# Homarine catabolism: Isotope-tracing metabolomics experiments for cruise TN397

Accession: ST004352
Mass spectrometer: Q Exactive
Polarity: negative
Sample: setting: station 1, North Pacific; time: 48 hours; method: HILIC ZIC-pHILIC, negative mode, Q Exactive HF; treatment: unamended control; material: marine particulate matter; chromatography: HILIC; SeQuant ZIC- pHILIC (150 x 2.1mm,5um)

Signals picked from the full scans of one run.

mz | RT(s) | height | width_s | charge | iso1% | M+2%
258.921 | 558 | 5.5e4 | 23 | - | - | -
123.019 | 558 | 5.2e4 | 34 | - | - | -
93.000 | 558 | 3.8e4 | 12 | - | - | -
132.867 | 559 | 7.3e4 | 34 | - | - | -
137.891 | 559 | 3.7e4 | 17 | - | - | -
330.919 | 560 | 1.3e5 | 26 | - | - | -
135.894 | 560 | 1.0e5 | 41 | - | - | -
146.035 | 560 | 6.6e4 | 31 | - | - | -
122.035 | 561 | 2.4e5 | 17 | - | - | -
96.921 | 561 | 6.3e4 | 11 | - | - | -
112.014 | 561 | 5.2e4 | 25 | - | - | -
110.024 | 561 | 4.5e4 | 28 | - | - | -
288.909 | 562 | 4.7e4 | 46 | - | - | -
95.979 | 563 | 3.7e5 | 26 | - | - | -
259.936 | 563 | 8.5e4 | 7 | - | - | -
129.030 | 563 | 4.7e4 | 18 | - | - | -
95.024 | 564 | 1.6e5 | 22 | - | - | -
96.921 | 564 | 6.1e4 | 8 | - | - | -
188.093 | 564 | 5.2e4 | 56 | - | - | -
137.046 | 564 | 5.1e4 | 7 | - | - | -
158.046 | 564 | 5.0e4 | 5 | - | - | -
246.057 | 565 | 5.0e5 | 89 | - | - | -
211.931 | 565 | 5.4e4 | 26 | - | - | -
94.040 | 565 | 5.0e4 | 7 | - | - | -
214.081 | 566 | 5.2e4 | 21 | - | - | -
142.040 | 566 | 4.0e4 | 21 | - | - | -
94.924 | 567 | 4.0e5 | 25 | - | - | -
110.925 | 567 | 2.1e5 | 19 | - | - | -
91.021 | 567 | 1.4e5 | 40 | - | - | -
61.005 | 567 | 4.9e4 | 7 | - | - | -
87.044 | 568 | 1.8e5 | 38 | - | - | -
135.970 | 568 | 3.8e4 | 12 | - | - | -
134.894 | 570 | 4.9e5 | 6 | - | - | -
108.039 | 572 | 3.9e4 | 38 | - | - | -
108.936 | 573 | 4.4e4 | 50 | - | - | -
216.089 | 574 | 3.7e4 | 9 | - | - | -
210.078 | 575 | 3.7e4 | 9 | - | - | -
61.001 | 576 | 1.7e5 | 7 | - | - | -
96.921 | 576 | 8.6e4 | 30 | - | - | -
114.055 | 576 | 5.3e4 | 14 | - | - | -
247.061 | 576 | 5.1e4 | 62 | - | - | -
257.939 | 577 | 1.8e5 | 52 | - | - | -
223.060 | 577 | 4.7e4 | 11 | - | - | -
92.959 | 578 | 1.9e5 | 84 | - | - | -
174.025 | 578 | 4.7e4 | 13 | - | - | -
116.034 | 578 | 3.7e4 | 40 | - | - | -
196.065 | 579 | 1.4e5 | 80 | - | - | -
248.053 | 582 | 2.1e5 | 114 | 1 | 11 | -
61.017 | 584 | 2.1e5 | 11 | - | - | -
155.001 | 584 | 1.5e5 | 47 | - | - | -
134.071 | 585 | 4.7e4 | 24 | - | - | -
174.077 | 585 | 4.3e4 | 23 | - | - | -
98.035 | 585 | 4.2e4 | 23 | - | - | -
110.043 | 585 | 4.1e4 | 5 | - | - | -
94.924 | 586 | 3.8e5 | 31 | - | - | -
126.903 | 586 | 7.5e4 | 19 | - | - | -
210.078 | 586 | 4.2e4 | 13 | - | - | -
156.056 | 586 | 3.9e4 | 17 | - | - | -
110.925 | 587 | 3.3e5 | 18 | - | - | -
99.019 | 587 | 1.0e5 | 12 | - | - | -
200.094 | 589 | 5.5e4 | 15 | - | - | -
183.067 | 589 | 4.3e4 | 15 | - | - | -
158.047 | 590 | 3.9e4 | 13 | - | - | -
122.035 | 595 | 2.4e5 | 17 | - | - | -
65.997 | 595 | 2.1e5 | 16 | - | - | -
244.083 | 595 | 2.1e5 | 12 | - | - | -
82.029 | 595 | 2.0e5 | 10 | - | - | -
66.009 | 595 | 1.9e5 | 18 | - | - | -
76.987 | 595 | 1.7e5 | 4 | - | - | -
108.019 | 595 | 1.4e5 | 18 | - | - | -
80.024 | 595 | 1.3e5 | 13 | - | - | -
172.028 | 595 | 1.1e5 | 9 | - | - | -
138.066 | 595 | 1.1e5 | 8 | - | - | -
99.019 | 595 | 1.0e5 | 6 | - | - | -
184.062 | 595 | 6.8e4 | 6 | - | - | -
186.044 | 595 | 5.9e4 | 7 | - | - | -
150.030 | 595 | 5.7e4 | 5 | - | - | -
131.001 | 595 | 5.4e4 | 6 | - | - | -
76.003 | 595 | 5.2e4 | 18 | - | - | -
187.097 | 595 | 5.2e4 | 12 | - | - | -
137.046 | 595 | 4.8e4 | 13 | - | - | -
195.044 | 595 | 4.8e4 | 40 | - | - | -
139.050 | 595 | 4.7e4 | 33 | - | - | -
151.062 | 595 | 4.2e4 | 7 | - | - | -
450.140 | 595 | 3.8e4 | 15 | - | - | -
126.030 | 595 | 3.8e4 | 27 | - | - | -
132.019 | 595 | 3.7e4 | 10 | - | - | -
128.998 | 596 | 3.9e4 | 45 | - | - | -
61.001 | 597 | 1.9e5 | 34 | - | - | -
108.901 | 600 | 4.0e4 | 57 | - | - | -
61.003 | 601 | 5.7e4 | 14 | - | - | -
289.070 | 602 | 6.5e4 | 13 | - | - | -
94.004 | 603 | 4.5e4 | 24 | - | - | -
105.018 | 604 | 7.1e4 | 9 | - | - | -
149.045 | 605 | 1.1e5 | 11 | - | - | -
99.019 | 605 | 5.7e4 | 4 | - | - | -
97.018 | 608 | 3.7e4 | 12 | - | - | -
155.011 | 612 | 4.4e4 | 10 | - | - | -
89.969 | 613 | 3.1e5 | 20 | - | - | -
89.969 | 616 | 3.8e5 | 5 | - | - | -
